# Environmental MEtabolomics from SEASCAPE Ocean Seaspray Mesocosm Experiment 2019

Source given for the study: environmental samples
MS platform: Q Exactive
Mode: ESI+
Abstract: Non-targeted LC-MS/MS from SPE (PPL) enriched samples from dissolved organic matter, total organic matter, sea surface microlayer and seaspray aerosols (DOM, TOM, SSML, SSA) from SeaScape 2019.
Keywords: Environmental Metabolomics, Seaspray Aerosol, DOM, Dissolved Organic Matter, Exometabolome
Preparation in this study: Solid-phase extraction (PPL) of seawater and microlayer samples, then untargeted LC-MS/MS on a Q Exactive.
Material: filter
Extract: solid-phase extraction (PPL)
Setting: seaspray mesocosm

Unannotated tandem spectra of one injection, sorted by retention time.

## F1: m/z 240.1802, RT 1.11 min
55.0677 [0.41]; 80.0486 [0.45]; 87.8767 [0.47]; 89.0588 [1.00]; 115.1407 [0.44]; 149.1052 [0.50]; 154.8847 [0.57]; 208.0954 [0.51]; 222.0167 [0.68]

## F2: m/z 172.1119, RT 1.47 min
95.0846 [0.01]; 107.9494 [0.02]; 112.1118 [0.05]; 125.9610 [0.03]; 126.0370 [0.17]; 130.9663 [0.04]; 148.9770 [0.10]; 155.1054 [0.02]; 166.9876 [0.02]; 172.1119 [1.00]

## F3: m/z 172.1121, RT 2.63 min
54.9289 [0.01]; 107.9501 [0.02]; 125.9608 [0.04]; 126.0371 [0.14]; 128.9337 [0.01]; 130.9664 [0.06]; 144.0458 [0.01]; 148.9768 [0.11]; 166.9876 [0.01]; 172.1119 [1.00]

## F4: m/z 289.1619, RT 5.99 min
257.1356 [0.31]; 271.1512 [1.00]; 289.1617 [0.89]

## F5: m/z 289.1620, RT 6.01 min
257.1354 [0.26]; 271.1511 [1.00]; 289.1617 [0.86]

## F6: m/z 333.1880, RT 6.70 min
315.1776 [1.00]; 316.1809 [0.11]; 333.1880 [0.59]

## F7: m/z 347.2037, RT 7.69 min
288.1714 [0.05]; 315.1772 [1.00]; 319.1899 [0.04]; 329.1935 [0.56]; 347.2063 [0.52]

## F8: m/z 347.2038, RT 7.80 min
288.1714 [0.03]; 315.1775 [0.42]; 319.1891 [0.02]; 329.1932 [1.00]; 347.2052 [0.59]

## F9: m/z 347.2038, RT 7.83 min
315.1774 [0.41]; 329.1931 [1.00]; 347.2044 [0.60]

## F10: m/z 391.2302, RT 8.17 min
373.2192 [1.00]; 374.2227 [0.16]; 391.2298 [0.44]

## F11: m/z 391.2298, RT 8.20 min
373.2195 [1.00]; 374.2229 [0.17]; 391.2300 [0.44]

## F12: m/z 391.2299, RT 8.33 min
373.2192 [1.00]; 374.2226 [0.16]; 391.2298 [0.43]

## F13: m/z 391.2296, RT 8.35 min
373.2194 [1.00]; 374.2227 [0.16]; 391.2299 [0.43]

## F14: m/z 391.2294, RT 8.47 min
373.2190 [1.00]; 374.2224 [0.16]; 391.2296 [0.45]

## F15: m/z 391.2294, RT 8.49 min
373.2190 [1.00]; 374.2224 [0.16]; 391.2296 [0.43]

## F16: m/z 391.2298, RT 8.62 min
373.2195 [1.00]; 374.2229 [0.13]; 391.2302 [0.44]

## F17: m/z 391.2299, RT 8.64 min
373.2191 [1.00]; 374.2225 [0.11]; 391.2299 [0.44]

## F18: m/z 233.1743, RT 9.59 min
119.0844 [0.12]; 145.1006 [0.17]; 173.0951 [0.13]; 173.1309 [0.17]; 174.0891 [0.16]; 187.1105 [0.12]; 191.1426 [0.29]; 215.1047 [0.19]; 215.1412 [0.13]; 224.1165 [1.00]

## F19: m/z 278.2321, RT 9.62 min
57.0605 [0.68]; 61.0693 [0.72]; 62.0148 [0.79]; 161.0962 [0.82]; 180.2132 [0.89]; 191.9761 [0.77]; 202.8465 [0.81]; 224.2260 [0.85]; 263.0076 [1.00]

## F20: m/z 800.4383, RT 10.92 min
86.0960 [0.24]; 198.1119 [0.63]; 199.1792 [0.05]; 226.1069 [0.69]; 240.1341 [0.06]; 283.1284 [0.51]; 342.1656 [0.34]; 352.1496 [1.00]; 370.1593 [0.21]; 437.2346 [0.07]

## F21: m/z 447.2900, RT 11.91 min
446.2806 [0.37]; 447.2919 [1.00]

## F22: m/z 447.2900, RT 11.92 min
446.2805 [0.35]; 447.2919 [1.00]

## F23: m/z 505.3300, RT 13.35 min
389.1566 [0.01]; 505.3338 [1.00]

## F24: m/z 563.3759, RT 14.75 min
562.3642 [0.13]; 563.3767 [1.00]

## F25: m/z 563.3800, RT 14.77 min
562.3645 [0.15]; 563.3763 [1.00]

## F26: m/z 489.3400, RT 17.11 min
446.2812 [0.01]; 489.3393 [1.00]

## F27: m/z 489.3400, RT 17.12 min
446.2796 [0.01]; 489.3388 [1.00]

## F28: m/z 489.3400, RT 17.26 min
446.2792 [0.01]; 489.3388 [1.00]

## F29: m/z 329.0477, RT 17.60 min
72.0441 [0.20]; 100.0754 [1.00]

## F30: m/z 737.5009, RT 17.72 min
737.5015 [1.00]

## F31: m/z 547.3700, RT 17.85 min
504.3204 [0.01]; 505.3242 [0.04]; 547.3716 [1.00]

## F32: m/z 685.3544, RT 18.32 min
115.1155 [0.03]; 343.1875 [0.18]; 370.2816 [0.03]; 373.1985 [0.10]; 393.1490 [0.05]; 400.7379 [0.03]; 623.3538 [0.04]; 641.3652 [1.00]; 673.0677 [0.03]; 685.3540 [0.74]

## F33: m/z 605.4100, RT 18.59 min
501.2301 [0.01]; 562.3644 [0.02]; 563.3674 [0.04]; 605.4129 [1.00]

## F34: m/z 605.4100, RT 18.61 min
562.3636 [0.01]; 563.3660 [0.05]; 578.2946 [0.01]; 605.4131 [1.00]

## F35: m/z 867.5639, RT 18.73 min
345.1871 [0.06]; 385.2189 [0.05]; 403.2291 [0.05]; 429.2806 [0.04]; 461.2679 [0.04]; 565.2200 [0.04]; 790.2759 [0.03]; 795.5438 [1.00]; 796.5469 [0.39]; 867.5651 [0.81]

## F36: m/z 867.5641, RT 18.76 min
273.1673 [0.03]; 345.1875 [0.04]; 371.2422 [0.04]; 403.2306 [0.03]; 429.2814 [0.04]; 443.2600 [0.05]; 487.3232 [0.04]; 795.5424 [1.00]; 796.5475 [0.44]; 867.5643 [0.81]

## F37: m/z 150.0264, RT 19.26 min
66.0418 [0.01]; 94.0368 [0.01]; 112.0471 [0.01]; 121.0284 [0.02]; 122.0315 [0.12]; 150.0267 [1.00]

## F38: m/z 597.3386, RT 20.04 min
130.9686 [0.01]; 259.1670 [0.11]; 275.0867 [0.01]; 309.3868 [0.01]; 317.7193 [0.01]; 345.2375 [0.01]; 361.1617 [0.40]; 409.0219 [0.01]; 511.2651 [0.02]; 597.3385 [1.00]

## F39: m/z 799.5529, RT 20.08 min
106.8931 [0.04]; 226.7480 [0.03]; 359.1430 [0.03]; 384.9777 [0.04]; 496.7901 [0.03]; 501.0862 [0.03]; 563.3772 [0.68]; 564.3748 [0.06]; 781.5047 [0.03]; 799.5544 [1.00]

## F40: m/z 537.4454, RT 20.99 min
62.9332 [0.06]; 73.0645 [1.00]; 131.1053 [0.18]; 177.1282 [0.06]; 179.2189 [0.06]; 269.2246 [0.11]; 286.2729 [0.10]; 314.3051 [0.06]; 370.2955 [0.53]; 514.0605 [0.06]

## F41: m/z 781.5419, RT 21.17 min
135.1152 [0.03]; 190.8844 [0.03]; 250.1781 [0.09]; 503.3153 [0.03]; 508.3551 [0.03]; 540.9738 [0.03]; 545.3651 [1.00]; 546.3682 [0.14]; 641.4507 [0.02]; 781.5436 [0.52]

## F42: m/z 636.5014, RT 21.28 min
89.0588 [0.05]; 121.1008 [0.03]; 133.0999 [0.07]; 135.1166 [0.11]; 145.1007 [0.03]; 175.1480 [0.18]; 177.1622 [0.03]; 193.1588 [0.32]; 240.8209 [0.04]; 309.2782 [1.00]

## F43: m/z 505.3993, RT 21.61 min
73.0646 [0.03]; 121.1012 [0.02]; 128.0667 [0.02]; 154.9922 [0.11]; 157.8853 [0.03]; 165.1266 [0.02]; 178.9503 [0.05]; 269.2081 [1.00]

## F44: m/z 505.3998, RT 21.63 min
110.8440 [0.05]; 140.1282 [0.04]; 150.1029 [0.09]; 154.9925 [0.44]; 178.9500 [0.20]; 265.9803 [0.05]; 269.2082 [1.00]; 427.3572 [0.05]; 500.2166 [0.05]; 505.3946 [1.00]

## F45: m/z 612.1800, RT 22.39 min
91.0571 [1.00]; 167.0552 [0.40]; 239.0949 [0.52]; 241.0919 [0.23]; 285.0088 [0.39]; 287.0089 [0.32]; 299.0617 [0.48]; 301.0595 [0.40]; 357.0675 [0.38]; 420.9932 [0.27]

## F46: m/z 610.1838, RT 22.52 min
91.0571 [1.00]; 167.0554 [0.45]; 239.0949 [0.76]; 268.9777 [0.34]; 285.0096 [0.78]; 299.0620 [0.89]; 303.0206 [0.39]; 344.9761 [0.21]; 355.0693 [0.57]; 418.9950 [0.37]

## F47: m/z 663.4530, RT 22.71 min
251.0447 [0.02]; 307.1082 [0.02]; 327.0791 [0.04]; 383.1402 [0.27]; 439.2025 [0.80]; 495.2650 [1.00]; 551.3275 [0.06]

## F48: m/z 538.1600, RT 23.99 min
91.0570 [0.27]; 149.0446 [0.19]; 167.0552 [0.58]; 169.0514 [0.14]; 299.0614 [0.82]; 300.0620 [0.38]; 301.0589 [1.00]; 344.9751 [0.13]; 346.9740 [0.37]; 361.0255 [0.14]

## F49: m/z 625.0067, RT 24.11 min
152.9990 [0.21]; 183.7787 [0.07]; 242.9984 [0.15]; 244.9970 [0.11]; 394.9922 [0.16]; 396.9963 [0.23]; 463.1212 [0.09]; 465.1228 [0.19]; 500.9827 [0.19]; 529.0197 [1.00]

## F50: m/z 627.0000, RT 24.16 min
139.8170 [0.06]; 152.9995 [0.16]; 171.0132 [0.09]; 244.9980 [0.23]; 354.9449 [0.11]; 396.9935 [0.42]; 465.1213 [0.27]; 502.9846 [0.20]; 529.0170 [0.11]; 531.0168 [1.00]

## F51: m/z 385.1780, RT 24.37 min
58.9805 [0.05]; 114.0192 [0.07]; 121.1510 [0.06]; 385.1791 [1.00]

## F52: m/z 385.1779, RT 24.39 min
57.9499 [0.04]; 132.1009 [0.05]; 199.0529 [0.07]; 230.2848 [0.06]; 380.8228 [0.06]; 385.1792 [1.00]

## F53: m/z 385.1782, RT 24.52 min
58.0471 [0.02]; 76.1071 [0.02]; 101.8572 [0.02]; 189.2191 [0.02]; 196.0073 [0.02]; 199.0932 [0.02]; 212.8083 [0.02]; 256.0625 [0.03]; 298.1479 [0.02]; 385.1787 [1.00]

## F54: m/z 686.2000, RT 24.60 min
91.0571 [0.90]; 167.0553 [0.67]; 225.0430 [0.47]; 239.0945 [0.49]; 285.0103 [0.25]; 299.0620 [0.32]; 343.1310 [0.64]; 359.0284 [0.93]; 360.0286 [0.51]; 361.0265 [1.00]

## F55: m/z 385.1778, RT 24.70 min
53.9182 [0.04]; 66.9971 [0.04]; 171.9273 [0.05]; 238.7971 [0.05]; 279.7449 [0.05]; 292.8112 [0.05]; 293.3177 [0.05]; 348.0007 [0.05]; 385.1788 [1.00]

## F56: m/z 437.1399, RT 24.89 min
193.0157 [0.21]; 218.0602 [0.44]; 219.0677 [0.97]; 231.0678 [0.36]; 232.0755 [1.00]; 233.0831 [0.28]; 246.0912 [0.19]; 274.1224 [0.19]; 311.0243 [0.24]; 432.1346 [0.28]

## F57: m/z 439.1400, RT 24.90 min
195.0112 [0.21]; 220.0555 [0.40]; 221.0629 [1.00]; 233.0629 [0.32]; 234.0708 [1.00]; 235.0786 [0.25]; 276.1176 [0.19]; 313.0200 [0.26]; 411.1154 [0.22]; 434.1305 [0.34]

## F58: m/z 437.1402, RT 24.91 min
193.0155 [0.22]; 218.0600 [0.48]; 219.0676 [0.95]; 231.0677 [0.35]; 232.0754 [1.00]; 233.0832 [0.27]; 246.0910 [0.22]; 274.1223 [0.21]; 311.0243 [0.26]; 432.1346 [0.31]

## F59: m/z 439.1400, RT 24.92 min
195.0108 [0.24]; 207.0471 [0.23]; 220.0550 [0.46]; 221.0628 [1.00]; 233.0624 [0.36]; 234.0705 [0.90]; 235.0787 [0.26]; 313.0193 [0.29]; 411.1144 [0.27]; 434.1302 [0.41]

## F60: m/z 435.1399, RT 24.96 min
351.0723 [0.06]; 367.0657 [0.13]; 369.0813 [0.46]; 379.0880 [0.05]; 387.0926 [0.06]; 389.1072 [0.38]; 392.0983 [0.05]; 407.1182 [1.00]; 412.1236 [0.22]; 430.1345 [0.12]

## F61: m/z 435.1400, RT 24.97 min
269.0981 [0.06]; 351.0707 [0.06]; 367.0663 [0.16]; 369.0814 [0.55]; 387.0916 [0.07]; 389.1075 [0.37]; 392.0973 [0.05]; 407.1183 [1.00]; 412.1235 [0.19]; 430.1343 [0.11]
